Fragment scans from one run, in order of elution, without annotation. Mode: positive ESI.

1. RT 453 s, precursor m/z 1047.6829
m/e Relative
685.432 100
686.441 75
385.238 31
383.280 13
385.302 12
497.282 12
607.399 11
687.430 10
386.238 9
700.916 9
692.432 8
193.126 8
370.874 8
692.914 7
599.234 7
691.905 7
386.343 7
391.147 7
663.440 7
683.620 7
691.409 7
519.256 6

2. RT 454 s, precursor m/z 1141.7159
m/e Relative
479.268 100
685.433 62
480.272 49
686.436 32
495.262 14
663.453 13
607.390 11
551.323 11
608.388 11
664.449 10
687.439 10
496.266 9
552.328 8
481.273 7
665.454 7
439.203 5
479.212 3
553.329 3
497.263 3
483.365 3
363.171 3
461.691 3

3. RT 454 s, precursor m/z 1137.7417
m/e Relative
479.268 100
685.435 74
663.449 47
607.389 42
551.329 38
495.264 32
480.270 26
664.454 21
608.394 19
686.439 19
552.331 15
457.289 14
496.274 13
439.204 12
458.290 10
401.222 8
471.356 7
687.451 7
383.134 6
497.263 6
665.452 6
473.381 5

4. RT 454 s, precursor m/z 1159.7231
m/e Relative
685.436 100
686.437 58
497.279 38
498.281 15
687.446 7
519.270 6
688.429 5
441.212 5
501.405 4
498.390 4
500.367 4
703.456 4
497.430 4
496.486 3
495.254 3
663.437 3
519.239 3
226.954 3
578.415 3
470.944 3
499.360 3
683.859 3

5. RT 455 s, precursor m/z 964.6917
m/e Relative
302.248 100
303.250 24
685.438 11
304.259 7
304.299 5
686.433 5
305.177 4
302.141 4
687.433 4
297.710 3
299.216 3
301.148 3
304.170 2
305.214 2
299.161 2
300.140 2
303.182 2
153.824 2
179.163 2
302.033 2
227.779 2
257.113 2

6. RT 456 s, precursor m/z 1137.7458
m/e Relative
551.330 100
607.391 97
495.264 75
663.453 67
664.451 51
496.270 49
552.336 33
608.387 32
479.275 29
685.439 28
363.171 25
439.206 18
665.464 16
479.268 14
666.465 11
686.439 11
256.944 10
473.386 10
610.396 9
471.437 9
477.232 9
480.279 9

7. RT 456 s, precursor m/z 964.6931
m/e Relative
302.246 100
304.298 65
685.432 48
305.178 45
686.436 41
305.304 31
303.153 25
324.195 23
305.121 22
272.203 22
686.574 22
469.154 20
216.930 20
285.187 20
273.186 19
298.242 19
960.470 19
687.408 19
559.545 18
648.606 18
684.333 18
300.128 17

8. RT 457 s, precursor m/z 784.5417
m/e Relative
122.097 100
123.098 21
124.086 18
495.260 11
551.325 10
663.448 10
607.385 8
685.437 8
107.074 6
439.203 6
683.428 6
102.081 5
125.086 5
496.265 5
736.821 5
46.952 5
117.109 4
115.100 4
656.415 4
137.056 4
307.100 4
147.125 4

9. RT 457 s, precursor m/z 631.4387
m/e Relative
631.439 100
299.062 23
599.474 19
629.143 18
431.182 17
604.068 17
398.237 16
464.346 16
214.002 15
585.437 15
259.166 15
285.002 14
441.225 14
534.710 14
536.548 14
137.096 14
360.171 13
550.458 13
544.182 12
613.403 12
439.212 12
529.142 11

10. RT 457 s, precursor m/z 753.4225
m/e Relative
685.431 100
686.432 72
495.274 29
687.433 28
648.421 25
647.441 23
424.271 21
94.066 21
664.651 20
726.153 19
552.089 17
703.441 16
750.555 16
472.873 16
535.281 16
553.203 15
665.456 15
220.007 15
365.950 14
693.449 14
720.364 14
263.167 14

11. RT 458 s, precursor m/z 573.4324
m/e Relative
573.433 100
345.675 22
205.160 21
561.364 20
411.262 19
538.565 18
390.278 16
433.525 16
149.160 15
240.959 15
546.613 15
570.440 14
571.510 14
497.340 13
529.999 13
319.219 13
551.327 12
405.992 11
149.058 11
414.271 11
310.892 10
351.308 10

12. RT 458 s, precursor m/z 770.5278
m/e Relative
108.082 100
685.432 59
109.079 28
687.459 20
535.217 14
157.120 14
438.795 14
669.369 13
473.254 12
110.085 12
172.085 12
705.476 12
158.956 11
561.416 11
552.393 11
701.401 11
190.972 10
653.191 10
666.312 10
301.148 10
727.369 10
385.219 10

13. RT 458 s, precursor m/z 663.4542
m/e Relative
495.266 100
439.204 76
383.141 59
551.327 47
496.268 38
327.079 31
440.206 21
552.331 19
607.389 12
384.144 11
251.047 9
608.393 8
497.270 6
328.081 5
441.210 5
307.110 5
147.118 4
553.335 4
363.173 3
385.145 2
252.049 2
663.459 1

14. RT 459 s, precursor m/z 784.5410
m/e Relative
122.098 100
123.096 22
551.327 16
495.258 16
607.394 14
107.071 12
124.090 11
496.272 10
108.076 9
685.446 7
686.414 7
664.438 7
120.083 7
383.129 7
179.155 6
666.622 6
112.843 5
217.094 5
712.397 5
49.935 5
269.230 5
360.212 5

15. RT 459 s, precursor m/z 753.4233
m/e Relative
685.433 100
686.438 30
94.067 28
750.520 23
647.428 18
749.550 10
631.036 10
423.198 10
750.820 9
278.152 9
751.482 9
622.427 9
692.910 8
501.298 8
72.097 8
283.264 8
691.936 8
707.349 8
720.371 8
459.252 7
527.193 7
649.397 7

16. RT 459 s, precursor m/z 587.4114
m/e Relative
587.409 100
519.242 22
133.089 15
545.397 15
130.159 15
256.297 14
347.777 14
116.099 13
186.130 13
338.186 12
520.255 12
308.109 12
563.369 12
321.820 11
530.159 11
484.214 10
197.801 10
87.000 10
577.650 10
454.810 9
535.294 9
584.645 9

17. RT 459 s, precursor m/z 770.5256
m/e Relative
108.081 100
685.433 61
109.077 40
299.220 26
495.254 26
438.291 24
670.322 24
107.071 21
721.472 21
157.102 21
608.393 21
106.071 20
558.115 20
229.000 19
253.878 19
439.746 19
658.180 19
607.386 18
384.149 18
727.362 18
687.398 16
728.417 16

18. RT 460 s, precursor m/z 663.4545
m/e Relative
495.265 100
439.203 83
383.141 57
551.327 46
496.269 37
327.079 30
440.207 23
552.330 19
384.144 18
607.389 14
608.393 8
328.080 6
251.046 6
307.110 6
497.271 6
441.208 4
553.331 4
147.117 4
385.145 3
363.172 2
663.453 2
308.115 2

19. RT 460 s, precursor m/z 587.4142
m/e Relative
587.414 100
519.258 38
321.188 35
242.958 35
472.474 31
401.205 26
253.107 26
363.202 24
401.117 24
585.435 23
46.905 23
520.265 23
365.211 22
543.350 20
543.294 20
519.317 19
399.043 17
585.422 17
474.280 15
585.549 13
363.240 11
550.523 11

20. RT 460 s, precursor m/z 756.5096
m/e Relative
685.427 100
686.429 69
687.435 52
692.415 48
94.065 44
693.406 24
612.416 23
687.425 22
394.188 20
519.277 20
688.464 19
498.272 18
703.695 18
647.405 18
297.216 18
425.760 18
754.494 17
121.845 17
501.324 17
549.879 17
423.087 16
691.378 16

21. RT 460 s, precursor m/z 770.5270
m/e Relative
108.082 100
685.437 23
109.077 21
686.442 16
439.205 16
768.471 14
686.409 13
607.380 10
495.257 9
99.966 9
107.075 9
341.153 9
687.463 9
440.203 9
767.374 8
177.107 8
197.007 8
496.257 8
113.118 8
178.998 8
122.091 8
605.433 8

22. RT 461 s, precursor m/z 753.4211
m/e Relative
685.439 100
686.432 36
94.066 33
687.445 31
607.380 26
692.418 24
750.514 19
662.454 16
426.261 14
186.116 14
519.262 13
579.957 13
687.504 13
584.712 13
749.513 13
243.135 12
554.190 12
122.056 12
568.724 11
691.405 11
691.913 11
426.993 11

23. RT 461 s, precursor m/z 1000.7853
m/e Relative
495.266 100
663.451 47
551.327 47
607.386 46
439.202 37
341.262 27
552.328 26
496.272 24
664.459 20
609.399 18
440.210 15
497.259 12
608.390 11
338.259 10
686.441 10
333.212 9
608.237 9
665.455 9
384.145 8
686.427 8
752.975 8
310.927 8

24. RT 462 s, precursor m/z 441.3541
m/e Relative
352.677 100
353.676 64
441.353 30
353.180 28
354.682 24
344.671 16
311.036 15
290.132 15
354.178 14
222.021 14
271.108 14
373.696 13
403.273 13
158.959 13
229.145 13
147.117 13
148.124 13
135.115 12
191.147 12
235.121 12
239.059 12
246.014 12

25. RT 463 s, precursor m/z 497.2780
m/e Relative
497.272 100
441.210 77
157.102 67
441.243 63
272.831 56
355.056 51
435.366 50
175.147 49
443.234 48
107.083 45
260.783 44
441.227 44
277.002 43
443.200 43
462.333 43
474.718 43
259.201 42
494.282 42
336.804 41
437.337 41
429.267 37
494.348 35

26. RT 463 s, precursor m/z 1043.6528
m/e Relative
691.414 100
692.417 81
692.914 51
691.918 45
383.285 34
720.381 32
647.421 30
693.412 29
721.392 29
722.372 23
685.437 22
648.425 21
385.242 21
380.311 20
608.247 17
383.320 17
592.356 17
663.465 16
561.354 15
686.447 15
662.456 15
490.017 13

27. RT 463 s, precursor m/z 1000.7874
m/e Relative
551.329 100
495.264 97
496.264 71
663.452 60
607.396 52
664.448 52
338.325 41
439.212 40
686.435 38
339.255 35
685.432 35
341.268 35
552.330 34
692.914 28
338.192 27
334.219 23
336.167 23
535.262 22
129.985 21
235.216 21
343.259 21
764.868 20

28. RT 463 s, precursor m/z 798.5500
m/e Relative
136.112 100
137.109 94
140.109 26
495.252 24
607.385 21
383.139 21
685.437 21
551.332 18
467.826 16
138.092 16
121.093 14
136.065 14
327.086 13
496.268 13
551.528 13
374.266 13
763.366 13
796.654 13
139.048 12
459.376 12
660.976 12
666.452 12

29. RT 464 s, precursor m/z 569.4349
m/e Relative
363.268 100
219.177 42
157.102 30
569.436 24
307.207 23
308.211 20
364.271 20
208.090 17
251.144 17
131.049 15
251.038 14
513.363 14
145.107 13
237.115 13
365.274 13
403.229 13
567.448 12
232.189 12
291.194 12
141.073 11
234.106 11
361.323 11

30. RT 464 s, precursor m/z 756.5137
m/e Relative
685.433 100
686.430 62
687.415 26
94.065 23
691.922 18
692.404 18
424.251 13
648.431 13
687.451 13
496.271 12
666.311 12
480.237 12
753.527 11
364.744 11
709.346 11
615.292 10
591.373 10
752.981 10
93.058 9
683.911 9
693.391 9
257.927 9

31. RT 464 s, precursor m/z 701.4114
m/e Relative
701.420 100
686.422 41
683.443 33
120.057 33
496.288 30
682.418 30
175.029 28
175.134 26
685.411 26
477.319 25
686.647 24
698.468 24
465.282 23
685.515 23
607.364 21
692.448 21
694.607 21
538.440 20
552.355 20
646.276 20
674.973 19
330.037 18

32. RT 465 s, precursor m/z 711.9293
m/e Relative
708.459 100
648.430 73
709.487 65
116.069 59
704.358 59
425.756 54
235.146 50
690.378 50
664.310 49
692.410 49
289.184 46
377.917 46
380.308 45
439.229 45
494.379 44
535.313 43
359.061 42
380.095 42
387.232 42
608.381 42
663.310 40
709.452 40

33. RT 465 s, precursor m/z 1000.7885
m/e Relative
607.389 100
495.266 84
551.331 78
663.455 51
664.459 40
496.281 34
608.393 33
552.338 33
439.204 33
341.260 29
552.328 26
339.279 25
338.263 22
147.065 20
309.193 19
686.436 18
116.054 17
609.387 16
662.487 16
194.085 16
383.138 16
340.220 16

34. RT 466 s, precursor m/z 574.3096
m/e Relative
116.018 100
361.140 81
543.258 64
147.115 61
305.075 56
417.200 54
291.121 53
431.134 48
487.214 48
290.987 45
149.097 44
259.169 44
243.005 43
129.072 43
344.263 43
163.118 42
299.045 41
345.155 41
445.193 39
98.002 39
269.132 39
324.955 37

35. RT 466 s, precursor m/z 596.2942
m/e Relative
596.290 100
499.134 14
452.076 12
420.022 12
138.006 11
156.071 11
238.119 10
419.981 9
498.289 9
561.340 9
594.406 9
313.325 9
344.958 9
539.391 9
267.296 9
363.722 9
429.250 9
140.014 8
294.949 8
466.970 8
195.073 7
503.305 7

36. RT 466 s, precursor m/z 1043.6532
m/e Relative
691.917 100
692.412 75
691.411 50
693.416 33
692.912 28
647.418 23
663.458 19
693.907 18
705.351 17
383.265 16
385.300 15
722.377 14
685.435 14
720.376 13
694.422 12
648.426 12
686.405 11
495.257 11
380.311 10
468.227 10
648.289 9
667.313 9

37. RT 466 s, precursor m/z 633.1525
m/e Relative
631.432 100
615.346 42
633.147 37
173.094 31
285.039 31
417.245 28
306.093 26
461.267 24
616.428 24
629.872 23
209.021 23
359.072 23
539.336 22
515.428 21
546.366 21
545.422 20
350.219 19
422.269 19
631.373 19
609.244 17
372.309 16
563.374 16

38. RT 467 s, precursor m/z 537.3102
m/e Relative
537.307 100
282.277 9
363.168 8
363.794 8
383.279 7
495.278 7
272.811 6
125.098 6
192.016 6
251.047 6
445.831 6
495.242 6
345.719 6
156.103 6
204.089 6
208.032 6
214.235 6
514.489 6
191.041 5
317.812 5
373.046 5
283.274 5

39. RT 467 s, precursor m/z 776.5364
m/e Relative
495.264 100
551.321 75
552.335 75
607.387 73
439.198 65
496.267 59
608.387 49
383.139 41
114.091 41
328.081 22
440.204 22
663.466 21
609.415 21
439.075 18
445.290 16
444.785 15
439.116 14
281.050 14
307.117 14
328.986 14
363.187 14
736.053 14

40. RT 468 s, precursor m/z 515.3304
m/e Relative
403.204 100
291.077 81
347.139 71
215.049 44
404.211 32
404.205 31
273.074 30
318.802 28
513.415 27
512.338 27
231.080 26
310.219 24
365.181 24
157.040 22
274.078 22
309.122 22
248.854 22
251.047 22
253.107 22
389.366 22
147.120 21
180.021 21

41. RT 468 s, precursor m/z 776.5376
m/e Relative
495.266 100
439.199 80
496.267 73
607.390 68
551.324 66
440.207 61
383.143 51
608.389 50
114.091 48
552.328 46
384.144 26
609.415 26
327.077 22
693.979 22
663.453 21
609.385 16
218.927 15
615.578 15
364.181 15
772.482 15
774.846 15
272.712 14

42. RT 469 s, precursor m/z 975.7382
m/e Relative
975.740 100
316.267 27
551.337 24
495.265 24
663.456 23
313.223 22
607.395 20
310.124 19
312.268 19
309.127 19
124.994 17
676.455 16
685.460 14
317.195 14
312.213 13
713.495 13
550.934 13
147.120 12
607.251 12
310.315 12
675.457 12
317.288 11

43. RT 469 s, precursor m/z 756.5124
m/e Relative
685.432 100
94.066 73
686.429 66
691.908 36
687.440 35
495.273 32
95.074 25
496.289 22
96.048 21
693.909 21
66.917 21
648.424 20
682.350 19
427.244 19
425.818 19
151.143 18
547.869 18
596.247 18
383.127 18
691.411 18
49.896 17
357.772 17

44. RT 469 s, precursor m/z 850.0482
m/e Relative
808.004 100
685.438 97
186.129 74
186.109 74
185.109 65
189.147 37
439.205 37
188.151 37
686.435 36
808.999 32
687.441 31
190.158 29
551.329 29
607.388 29
307.850 28
496.269 28
190.126 27
188.106 26
564.016 25
100.074 24
319.942 24
192.136 23

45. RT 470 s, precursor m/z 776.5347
m/e Relative
551.324 100
495.264 84
607.397 81
496.270 80
114.090 72
664.448 70
552.329 61
608.396 53
383.145 44
439.201 40
440.210 40
115.090 39
693.976 38
609.389 37
58.992 33
497.286 33
116.071 33
363.170 33
663.450 32
69.946 31
328.084 31
118.085 30

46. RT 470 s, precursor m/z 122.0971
m/e Relative
107.074 100
92.031 82
108.078 74
120.083 74
106.060 56
92.048 52

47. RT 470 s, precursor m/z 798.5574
m/e Relative
136.112 100
137.109 78
795.551 23
796.536 20
551.321 19
685.432 18
495.261 17
104.057 15
119.114 15
686.445 15
186.119 13
677.441 13
118.921 13
122.085 13
138.123 12
136.077 12
75.987 11
608.409 11
688.465 11
122.104 11
135.112 11
328.080 11

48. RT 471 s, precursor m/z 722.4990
m/e Relative
685.435 100
686.438 23
495.265 16
439.202 11
551.326 10
607.389 9
608.394 5
496.268 4
552.327 4
383.140 4
440.207 3
663.457 2
664.452 2
384.142 1
363.175 1

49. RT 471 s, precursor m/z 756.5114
m/e Relative
94.066 100
685.433 76
686.439 62
687.438 29
739.823 21
648.449 20
452.297 19
754.500 19
216.215 18
583.428 18
665.328 17
610.262 17
95.088 16
752.463 16
497.251 15
692.909 15
556.165 14
592.341 14
689.435 14
395.331 14
535.295 14
608.251 14

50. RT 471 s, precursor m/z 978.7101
m/e Relative
316.263 100
317.265 21
975.745 10
976.737 9
551.326 6
318.268 5
713.502 4
314.255 3
317.170 3
315.846 3
312.213 3
316.211 3
675.464 2
685.500 2
663.440 2
184.891 2
238.159 2
284.045 2
319.174 2
495.263 2
658.438 2
314.172 2

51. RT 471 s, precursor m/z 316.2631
m/e Relative
316.264 100
300.230 61
301.241 23
286.223 15
313.230 11
119.088 10
154.017 9
230.152 9
127.056 9
262.069 9
196.076 9
233.051 9
120.087 8
151.819 8
289.211 8
231.156 8
285.209 8
287.219 7
105.892 7
200.106 7
240.135 7
301.151 7

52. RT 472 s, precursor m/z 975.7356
m/e Relative
316.263 100
317.265 32
975.734 26
685.436 11
551.322 10
314.247 9
312.323 8
314.179 8
312.271 8
311.222 7
686.449 7
309.130 6
313.229 6
607.377 5
318.260 5
496.287 5
152.045 5
316.171 5
202.107 5
714.513 5
311.170 4
180.894 4

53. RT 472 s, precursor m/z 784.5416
m/e Relative
122.097 100
123.095 24
124.087 22
495.264 11
551.328 11
607.390 8
439.202 7
552.324 5
383.136 4
496.278 4
106.065 4
608.402 4
107.075 4
663.456 3
663.449 3
496.270 3
608.374 3
125.093 3
440.204 3
685.423 3
664.451 3
97.880 2

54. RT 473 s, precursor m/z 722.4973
m/e Relative
685.434 100
686.436 13
495.263 12
551.326 8
439.202 6
607.392 5
383.142 5
496.266 3
552.329 2
608.395 2
440.206 2
663.450 2
609.399 1

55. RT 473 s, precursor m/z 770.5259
m/e Relative
108.082 100
495.266 20
109.078 18
108.012 17
383.144 13
435.270 11
441.270 10
219.177 9
439.195 9
551.323 9
232.037 8
363.198 8
685.440 8
767.964 8
175.147 8
608.391 8
439.232 8
641.453 7
66.917 7
93.058 7
767.471 7
178.974 7

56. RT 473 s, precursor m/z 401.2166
m/e Relative
353.679 100
262.051 57
353.183 55
354.181 50
147.117 48
191.139 40
222.010 38
283.277 36
355.177 34
278.082 30
374.693 29
211.025 28
248.072 28
291.081 28
349.114 28
153.072 26
263.061 26
336.658 26
325.655 26
326.233 26
246.091 25
254.115 25

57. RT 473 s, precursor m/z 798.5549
m/e Relative
136.113 100
137.108 48
134.098 19
551.323 14
133.076 11
685.444 11
796.544 10
134.121 9
138.096 9
495.266 8
132.110 7
798.548 7
136.016 7
121.093 7
322.230 7
440.205 7
663.450 7
685.327 6
552.355 6
577.276 6
81.959 6
388.052 6

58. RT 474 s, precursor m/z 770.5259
m/e Relative
108.081 100
685.440 57
109.078 39
495.266 26
551.324 19
439.202 15
686.444 13
507.322 12
667.326 12
687.447 12
552.328 11
85.971 11
251.047 10
554.190 9
607.378 9
355.273 9
147.120 9
106.064 8
135.048 8
158.079 8
438.272 8
438.299 8

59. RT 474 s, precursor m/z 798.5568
m/e Relative
136.112 100
137.109 34
685.443 23
138.107 21
551.334 21
134.097 16
121.088 16
607.401 16
86.976 15
686.435 15
57.059 15
795.549 14
175.039 14
495.253 13
417.245 13
137.025 12
105.978 12
251.057 11
578.396 11
226.947 11
671.022 11
772.006 11

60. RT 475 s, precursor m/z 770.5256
m/e Relative
108.082 100
686.439 34
685.432 32
109.081 30
711.346 16
495.263 14
387.918 13
728.997 12
111.089 12
727.384 12
551.330 10
701.412 10
110.079 9
171.133 9
274.200 9
707.751 9
107.069 9
406.870 9
437.278 9
519.267 9
770.520 9
219.187 9

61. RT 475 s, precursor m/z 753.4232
m/e Relative
685.436 100
686.436 57
94.066 43
692.402 19
704.340 18
751.497 12
701.917 11
627.556 10
750.176 10
493.853 10
535.308 10
423.267 10
688.457 9
691.902 9
692.907 9
202.124 9
495.283 9
551.333 9
704.445 9
88.013 9
494.813 9
710.496 9

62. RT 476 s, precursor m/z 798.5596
m/e Relative
136.113 100
137.112 47
685.426 23
122.088 20
136.020 16
439.197 15
693.427 14
685.441 14
93.000 13
798.564 13
686.451 12
121.086 12
55.007 12
409.270 11
607.394 11
107.075 11
133.073 11
101.008 10
495.252 10
496.457 10
794.554 10
135.008 10

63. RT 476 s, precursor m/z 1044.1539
m/e Relative
691.914 100
692.413 93
691.416 67
647.420 55
692.918 51
693.923 26
693.385 25
720.372 20
721.385 19
693.416 17
694.389 17
752.352 17
384.324 17
685.428 17
381.303 16
591.363 16
381.246 15
379.153 15
700.420 15
536.302 14
663.470 14
690.145 13

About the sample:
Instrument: maXis
Study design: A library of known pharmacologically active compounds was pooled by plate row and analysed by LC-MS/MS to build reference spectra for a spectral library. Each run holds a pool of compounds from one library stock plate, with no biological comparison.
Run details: extract: methanol; dose: 10 µM; run type: standard
Dataset: NIH Pharmacologically Active Library
